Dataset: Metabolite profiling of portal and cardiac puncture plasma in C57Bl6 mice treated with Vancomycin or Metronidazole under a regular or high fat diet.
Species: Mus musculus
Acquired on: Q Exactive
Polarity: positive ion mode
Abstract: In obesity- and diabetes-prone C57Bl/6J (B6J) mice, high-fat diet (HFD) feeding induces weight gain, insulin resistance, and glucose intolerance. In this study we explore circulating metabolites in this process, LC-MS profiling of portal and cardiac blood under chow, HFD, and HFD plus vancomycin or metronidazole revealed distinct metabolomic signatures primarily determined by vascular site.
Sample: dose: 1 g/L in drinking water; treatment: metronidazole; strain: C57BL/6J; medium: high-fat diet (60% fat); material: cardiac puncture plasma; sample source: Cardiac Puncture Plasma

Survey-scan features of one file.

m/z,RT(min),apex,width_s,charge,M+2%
329.137,6.33,2.1e5,1,-,-
87.055,6.33,2.0e5,5,-,-
126.031,6.33,2.0e5,1,-,-
256.173,6.33,1.9e5,15,-,-
143.153,6.33,1.9e5,4,-,-
146.153,6.33,1.9e5,2,-,-
204.066,6.33,1.8e5,2,-,-
334.116,6.33,2.4e5,2,-,-
139.122,6.33,1.9e5,17,-,-
257.093,6.34,4.3e5,3,-,-
467.295,6.34,1.7e5,4,-,-
457.310,6.34,1.6e5,3,-,-
169.985,6.34,8.0e5,3,-,-
230.063,6.34,1.7e5,9,-,-
141.065,6.34,3.4e5,3,-,-
199.041,6.34,2.6e5,3,-,-
142.158,6.34,1.8e5,2,-,-
146.979,6.35,6.0e5,17,-,-
140.999,6.35,3.3e5,15,-,-
173.164,6.35,5.7e5,3,1,-
132.101,6.35,3.5e5,4,-,-
240.179,6.35,2.4e5,4,-,-
196.153,6.35,2.0e5,3,-,-
155.042,6.35,1.7e5,2,-,-
327.065,6.36,1.8e6,4,-,-
476.303,6.36,1.1e6,4,1,6
102.127,6.36,9.9e5,10,-,-
438.295,6.36,4.2e5,3,1,-
220.107,6.36,2.1e5,3,-,-
349.047,6.36,1.9e5,2,-,-
163.132,6.36,7.3e5,20,-,-
481.259,6.37,2.1e5,3,-,-
90.976,6.37,1.6e5,4,-,-
365.103,6.38,3.4e5,6,-,-
548.271,6.38,3.0e5,3,1,-
360.147,6.38,2.5e5,4,-,-
349.119,6.38,2.5e5,2,1,-
328.069,6.38,2.0e5,4,-,-
560.323,6.38,1.1e6,6,1,-
204.058,6.38,6.6e5,3,-,-
217.103,6.38,2.8e5,8,-,-
565.279,6.38,4.4e5,5,-,-
121.087,6.38,2.1e5,3,-,-
296.093,6.39,2.2e5,3,-,-
524.272,6.40,3.0e5,4,1,-
504.304,6.40,6.4e5,3,1,-
626.122,6.40,5.3e5,4,1,-
121.087,6.40,2.5e5,2,-,-
103.053,6.40,2.0e5,5,-,-
604.141,6.41,2.5e6,3,1,22
425.078,6.41,1.9e6,4,-,-
121.064,6.41,1.1e6,4,1,-
104.061,6.41,6.1e5,6,-,-
138.090,6.41,5.9e5,4,1,-
122.096,6.41,3.2e5,16,-,-
203.052,6.41,8.7e5,2,-,-
380.157,6.41,2.0e5,2,-,-
261.129,6.41,1.9e5,7,-,-
615.131,6.41,1.7e5,1,2,-
220.062,6.42,2.0e5,3,-,-
114.091,6.42,2.0e5,18,-,-
318.179,6.42,1.6e5,2,-,-
135.101,6.42,2.7e5,18,-,-
316.209,6.42,1.7e5,3,-,-
480.306,6.42,2.4e6,3,1,-
426.081,6.42,3.7e5,4,-,-
193.096,6.43,1.0e6,4,1,-
244.225,6.43,3.0e5,3,-,-
90.976,6.43,2.5e5,2,-,-
544.166,6.43,2.0e5,4,-,-
447.060,6.43,2.0e5,2,-,-
191.080,6.43,1.8e5,4,-,-
308.192,6.43,1.8e5,3,-,-
258.190,6.43,1.7e5,2,-,-
246.015,6.43,1.0e6,6,1,9
205.096,6.43,5.6e5,3,-,-
512.464,6.43,2.2e5,3,1,-
202.068,6.43,2.0e5,2,-,-
182.984,6.44,3.2e5,4,-,-
272.231,6.44,2.6e5,3,-,-
468.305,6.44,1.7e5,2,-,-
264.050,6.44,4.7e5,3,-,-
315.135,6.45,7.4e5,3,1,-
500.272,6.45,4.8e5,4,-,-
277.174,6.45,2.6e5,4,-,-
102.127,6.46,1.1e6,5,1,-
285.288,6.46,2.9e5,3,-,-
145.169,6.47,1.6e5,2,-,-
443.294,6.47,1.3e6,3,1,-
441.279,6.47,3.0e5,2,-,-
476.272,6.47,7.9e5,3,1,-
385.376,6.47,5.7e5,3,1,-
762.459,6.47,4.5e5,2,1,-
220.135,6.47,2.4e5,3,-,-
204.039,6.48,2.6e5,7,-,-
617.349,6.48,3.5e5,3,1,-
77.293,6.48,2.6e5,3,-,-
120.080,6.49,1.2e6,3,-,-
639.331,6.49,4.8e5,3,1,-
661.312,6.49,1.7e5,2,-,-
